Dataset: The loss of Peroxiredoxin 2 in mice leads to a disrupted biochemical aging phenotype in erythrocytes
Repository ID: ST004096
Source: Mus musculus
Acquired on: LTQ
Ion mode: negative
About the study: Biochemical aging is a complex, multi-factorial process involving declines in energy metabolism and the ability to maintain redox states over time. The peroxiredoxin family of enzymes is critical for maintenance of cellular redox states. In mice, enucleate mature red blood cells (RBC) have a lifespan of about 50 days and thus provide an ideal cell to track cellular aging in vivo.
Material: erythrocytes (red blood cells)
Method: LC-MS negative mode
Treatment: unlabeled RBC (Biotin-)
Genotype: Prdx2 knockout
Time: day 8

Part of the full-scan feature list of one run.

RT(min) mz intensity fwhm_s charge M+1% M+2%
5.63 500.3 7.2e4 2 - - -
5.63 379.3 6.8e4 3 - - -
5.63 378.0 5.4e4 3 - - -
5.63 531.8 4.6e4 4 1 28 -
5.63 362.4 3.6e4 2 - - -
5.63 661.0 2.5e4 3 - - -
5.63 665.5 2.4e4 2 - - -
5.63 650.5 2.1e4 4 - - -
5.63 842.2 1.9e4 5 - - -
5.63 792.2 1.9e4 5 - - -
5.63 448.4 1.8e4 4 - - -
5.64 764.5 3.5e4 3 - - -
5.64 723.6 1.8e4 4 1 67 -
5.64 431.2 1.7e4 2 - - -
5.64 663.5 1.6e4 5 - - -
5.64 806.3 4.2e4 6 1 61 -
5.64 819.2 2.9e4 8 - - -
5.64 381.2 1.9e4 4 - - -
5.64 847.1 1.8e4 6 - - -
5.64 338.4 1.6e4 3 - - -
5.64 407.7 1.6e4 5 - - -
5.65 602.0 3.3e5 2 - - -
5.65 603.4 7.8e4 2 1 16 -
5.65 106.3 6.4e4 6 - - -
5.65 858.2 2.7e4 2 - - -
5.65 447.5 2.3e4 36 - - -
5.65 476.4 1.6e4 2 - - -
5.66 283.3 6.3e6 2 1 17 2
5.66 568.0 1.0e5 2 1 23 -
5.66 833.6 7.8e4 11 - - -
5.66 329.0 4.9e4 3 - - -
5.66 172.4 3.0e4 36 - - -
5.66 367.1 1.6e4 1 - - -
5.66 407.4 1.5e4 5 - - -
5.66 330.0 1.9e4 2 - - -
5.66 353.4 1.6e4 5 - - -
5.68 790.6 2.1e4 37 - - -
5.68 646.7 2.0e4 34 1 61 -
5.68 678.7 1.9e4 12 - - -
5.68 359.4 1.6e4 8 - - -
5.69 309.4 8.7e4 2 1 20 21
5.69 405.5 2.0e4 22 - - -
5.69 718.6 1.7e4 36 1 57 -
5.69 452.3 1.6e4 2 - - -
5.69 359.3 1.6e4 3 - - -
5.70 496.7 4.0e4 2 1 22 -
5.70 528.3 2.2e4 2 - - -
5.70 453.3 1.9e4 2 1 33 -
5.70 514.8 1.6e4 2 1 31 -
5.70 506.2 1.6e4 5 - - -
5.70 660.7 1.7e4 15 1 59 -
5.71 822.2 1.8e4 9 - - -
5.71 804.8 1.8e4 9 - - -
5.71 417.3 1.5e4 14 - - -
5.72 406.5 2.6e4 21 - - -
5.72 884.0 1.8e4 16 - - -
5.72 887.1 1.7e4 6 - - -
5.72 219.2 1.3e5 3 1 17 -
5.72 760.6 2.5e4 34 - - -
5.73 403.4 5.8e4 38 - - -
5.73 355.2 2.0e4 3 1 34 22
5.74 789.5 2.8e4 39 - - -
5.74 617.9 7.6e4 2 1 29 12
5.74 446.4 4.7e4 38 - - -
5.74 604.0 4.5e4 2 1 33 -
5.74 334.6 3.4e4 2 - - -
5.74 478.4 2.2e4 2 - - -
5.75 528.3 5.3e4 2 1 37 -
5.75 339.4 1.8e4 4 1 27 -
5.76 873.6 7.2e4 40 - - -
5.76 293.2 1.8e4 3 - - -
5.76 453.3 1.5e4 2 - - -
5.76 335.5 1.5e4 3 1 26 -
5.77 594.0 9.8e4 2 - - -
5.77 580.0 5.1e4 2 1 28 -
5.77 452.3 3.1e4 2 - - -
5.77 346.4 6.6e4 37 - - -
5.77 245.2 3.4e4 2 1 26 11
5.78 297.4 2.5e4 3 1 30 -
5.78 443.3 1.7e4 5 - - -
5.80 793.7 1.5e4 13 - - -
5.81 331.3 1.4e5 26 - - -
5.81 618.0 3.8e4 2 - - -
5.81 604.0 2.0e4 3 - - -
5.81 478.3 6.7e4 2 1 28 6
5.83 794.4 1.7e4 7 - - -
5.83 762.8 1.6e4 6 - - -
5.84 580.0 2.8e4 2 - - -
5.84 594.0 5.2e4 2 1 36 -
5.85 135.1 2.0e4 38 - - -
5.85 830.9 1.5e4 3 - - -
5.86 821.2 2.4e4 12 - - -
5.87 350.6 7.8e4 2 1 27 -
5.87 349.7 2.5e4 2 - - -
5.88 834.0 9.7e4 17 - - -
5.88 436.4 2.5e4 3 1 29 -
5.89 345.3 2.2e5 37 - - -
5.89 106.0 2.5e4 3 - - -
5.90 347.4 2.0e4 34 - - -
5.91 820.2 3.8e4 24 - - -
5.91 570.0 3.1e4 2 - - -
5.91 556.0 2.3e4 2 1 28 -
5.91 311.4 1.0e5 2 1 26 -
5.94 473.9 5.5e4 2 - - -
5.94 475.4 2.0e4 11 - - -
5.94 462.4 1.9e4 2 1 44 -
5.94 835.1 4.5e4 16 - - -
5.94 792.5 1.8e4 18 - - -
5.95 106.1 2.8e4 6 - - -
5.95 473.4 1.9e4 3 - - -
5.95 861.0 1.6e4 18 - - -
5.96 874.6 5.2e4 39 1 55 -
5.96 620.6 3.3e4 31 - - -
5.97 856.0 6.8e4 14 1 58 -
5.97 582.1 2.5e4 2 1 33 -
5.97 638.6 1.8e4 18 - - -
5.97 859.8 1.7e4 6 - - -
5.98 173.0 7.3e4 32 1 9 -
5.98 595.9 4.7e4 3 1 39 11
5.98 105.3 1.7e4 22 - - -
6.00 480.3 7.7e4 3 1 33 8
6.00 339.3 5.1e4 2 1 27 -
6.01 570.0 1.2e5 2 1 26 6
6.01 556.0 7.4e4 2 1 28 10
6.01 185.1 3.9e4 50 - - -
6.01 541.8 3.4e4 2 - - -
6.01 500.0 2.6e4 2 1 23 -
6.01 367.4 2.6e4 4 1 27 -
6.03 106.8 1.0e5 41 - - -
6.03 764.2 5.0e4 13 1 28 -
6.03 855.4 2.2e4 5 - - -
6.03 858.1 2.1e4 18 1 47 -
6.04 778.1 1.1e5 14 1 26 8
6.04 842.1 3.9e4 14 1 52 -
6.04 776.3 4.9e4 11 - - -
6.05 763.1 1.1e5 14 - - -
6.05 404.4 2.5e4 37 - - -
6.06 777.1 2.4e5 13 - - -
6.07 186.1 6.5e4 59 - - -
6.08 806.3 4.6e4 5 1 45 22
6.08 595.9 3.1e4 4 - - -
6.08 165.1 2.7e4 48 - - -
6.08 582.2 1.8e4 2 - - -
6.09 648.6 3.4e4 38 - - -
6.09 762.5 1.9e4 12 - - -
6.09 397.1 1.8e4 4 1 40 -
6.10 517.5 2.8e4 36 - - -
6.10 536.5 2.8e4 11 - - -
6.10 807.4 2.1e4 6 1 46 22
6.10 560.6 1.6e4 33 - - -
6.12 834.3 4.7e4 4 - - -
6.12 559.5 3.2e4 27 - - -
6.13 773.6 2.4e4 9 1 77 -
6.13 766.5 2.5e4 13 - - -
6.14 860.2 1.6e4 14 - - -
6.15 761.6 1.5e4 17 - - -
6.16 861.0 1.6e4 2 - - -
6.16 518.5 1.5e4 42 - - -
6.18 717.6 2.5e4 39 - - -
6.19 465.4 1.3e5 2 1 33 12
6.19 184.1 3.3e4 56 - - -
6.19 759.6 3.2e4 39 - - -
6.20 782.4 1.8e5 4 1 46 16
6.20 526.9 3.8e4 2 1 21 11
6.21 804.5 1.7e4 6 1 62 -
6.21 835.2 1.6e4 2 - - -
6.21 464.6 1.5e4 7 - - -
6.25 832.5 1.3e5 6 - - -
6.25 409.4 9.3e4 3 1 39 8
6.25 836.0 2.6e4 10 - - -
6.25 183.2 1.8e4 50 - - -
6.26 876.6 1.6e4 39 - - -
6.26 834.5 3.8e4 4 - - -
6.26 857.5 2.0e4 6 - - -
6.26 872.9 1.9e4 6 - - -
6.27 854.3 9.8e4 3 1 51 18
6.28 822.2 2.0e4 7 1 43 -
6.30 159.1 3.3e4 35 - - -
6.30 228.8 3.0e4 7 - - -
6.31 145.0 1.4e5 8 - - -
6.31 161.1 1.5e4 45 - - -
6.33 106.4 2.3e4 4 - - -
6.37 213.2 5.8e5 9 1 15 2
6.37 254.4 1.8e5 11 - - -
6.37 253.4 5.6e4 13 - - -
6.37 158.2 4.5e4 2 - - -
6.37 190.3 3.6e4 3 1 13 7
6.38 255.3 8.0e4 15 - - -
6.38 227.2 1.8e4 12 - - -
6.40 99.2 3.2e4 13 - - -
6.57 133.2 8.3e4 16 1 13 -
6.58 150.9 7.3e4 3 - - -
6.59 150.3 2.0e4 6 - - -
6.74 122.3 1.8e4 7 - - -
6.94 213.2 3.0e5 4 - - -
6.94 254.4 1.2e5 10 - - -
6.94 253.4 4.3e4 10 - - -
6.97 122.3 2.7e4 11 - - -
7.16 190.3 3.3e4 6 - - -
7.20 122.3 1.8e4 4 - - -
